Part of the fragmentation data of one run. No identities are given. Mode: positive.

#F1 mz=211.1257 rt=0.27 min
77.0501 31
128.0745 32
141.0816 50
142.0778 46
156.0954 25
167.0903 40
168.0991 999
169.1024 133
170.1050 23
172.0930 23
181.1092 53
182.1167 75
183.1241 163
184.1270 47
196.0999 164
197.1026 34
211.1256 173

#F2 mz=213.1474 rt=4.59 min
95.0447 138
102.0432 102
114.8731 113
115.0564 77
117.0588 285
119.8954 91
120.0433 156
128.0619 72
130.0619 113
131.0713 213
132.0792 181
136.1747 136
143.0730 174
158.0586 190
159.0681 999
172.0741 320
173.0969 111
183.0919 93
184.0810 147
189.0081 154
196.0636 59
211.0907 88

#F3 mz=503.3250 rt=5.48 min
94.0685 50
155.0503 57
155.0775 60
159.0586 63
202.9026 62
205.1059 69
220.1005 67
227.1754 53
230.0850 67
243.9751 68
244.1688 999
245.1705 217
246.1886 74
260.1642 756
261.1682 115
262.1780 57
297.9863 52
309.9252 71
317.0205 66
373.1443 53
428.0130 51
430.7769 67

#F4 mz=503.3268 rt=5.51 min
88.9704 90
105.0754 68
120.9228 102
130.0831 75
138.8952 63
162.0561 78
167.0540 69
181.1602 77
217.0763 69
244.1679 999
245.1760 296
246.1628 80
258.8892 77
260.1626 948
261.1686 247
262.1721 63
310.8498 64
324.1639 71
330.0674 69
343.0165 69
386.0058 63
497.2120 80

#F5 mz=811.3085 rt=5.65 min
184.0745 48
185.0764 49
206.8973 54
244.0895 58
263.0279 64
321.0605 47
326.9358 56
331.1510 56
343.2293 54
388.4616 56
424.9521 61
425.1358 999
426.1375 287
427.1418 152
464.1153 45
531.7718 50
548.1743 46
552.4926 48
660.9020 55
696.1149 59
707.3892 49
808.4515 48

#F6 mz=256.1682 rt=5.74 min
77.0409 161
105.0326 131
130.0263 148
130.0641 207
132.0424 146
135.9937 140
143.0752 150
144.0446 159
147.0930 110
159.0673 999
170.0565 229
172.0729 501
173.0817 305
184.0742 377
184.1152 125
185.0838 233
186.1193 127
187.0562 116
195.1681 119
197.0817 123
198.0951 131
237.1122 123

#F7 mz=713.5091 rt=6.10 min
119.0848 41
176.1280 35
228.1562 39
281.2890 34
281.8694 45
282.2776 325
283.2810 51
296.2559 53
297.2819 73
298.1922 35
298.2711 59
299.2126 40
299.3048 999
299.3570 64
300.1075 48
300.3085 359
301.3069 58
302.1736 60
309.1836 42
437.1906 73
475.1615 37
489.1728 37

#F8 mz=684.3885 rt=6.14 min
60.9584 41
119.0826 44
140.8560 48
169.0976 42
197.0417 40
197.1254 71
207.2152 47
219.0900 46
268.1710 129
269.1711 44
269.8553 41
270.1844 999
271.1881 139
274.1995 39
383.1638 41
408.3192 39
437.1963 89
438.1949 38
447.1735 45
453.1724 42
453.6578 40
514.1353 53

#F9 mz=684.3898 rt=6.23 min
92.1122 54
135.0312 46
185.0824 54
240.9820 51
270.1844 982
271.1862 189
271.2393 54
271.3172 50
272.2007 999
273.2010 164
306.1782 48
359.0155 46
393.0247 50
397.1459 55
406.1534 46
423.1251 47
432.9171 66
435.9832 52
437.1995 113
447.1808 73
487.0345 49
663.3591 56

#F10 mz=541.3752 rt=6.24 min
117.0674 24
156.9996 21
178.8640 22
249.0838 21
269.7086 20
270.1845 726
271.1891 152
271.7478 21
272.1999 999
273.2014 146
437.1899 31

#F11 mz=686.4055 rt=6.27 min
55.9695 101
128.1250 107
156.0819 85
158.0576 109
164.9387 90
178.1284 99
270.1849 453
271.1855 155
272.1999 999
272.2377 158
273.2053 243
292.1686 110
301.2245 101
358.2929 90
366.2307 98
403.1705 95
412.0802 98
412.2175 99
447.1868 96
520.1030 92
547.4643 96
575.2122 103

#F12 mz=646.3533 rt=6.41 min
128.1047 124
129.0988 79
144.0639 74
155.0183 96
162.0740 199
164.9182 79
171.0083 77
183.0623 90
239.2324 81
255.0877 85
259.1966 75
313.2740 999
314.2806 157
314.3154 85
331.0725 85
377.7051 99
383.9273 81
395.2072 75
430.8558 94
449.2798 127
512.1725 87
646.3481 90

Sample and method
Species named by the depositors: Homo sapiens
MS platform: maXis
Preparation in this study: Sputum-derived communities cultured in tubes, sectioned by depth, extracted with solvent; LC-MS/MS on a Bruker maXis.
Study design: Cultured microbial communities from cystic fibrosis sputum were grown in tubes and sectioned along an oxygen gradient. Tubes were treated with antibiotics (tobramycin) or left untreated, and sections were profiled by LC-MS.
Material: sputum culture section
Study: 3D WinCF Tubes
Accession: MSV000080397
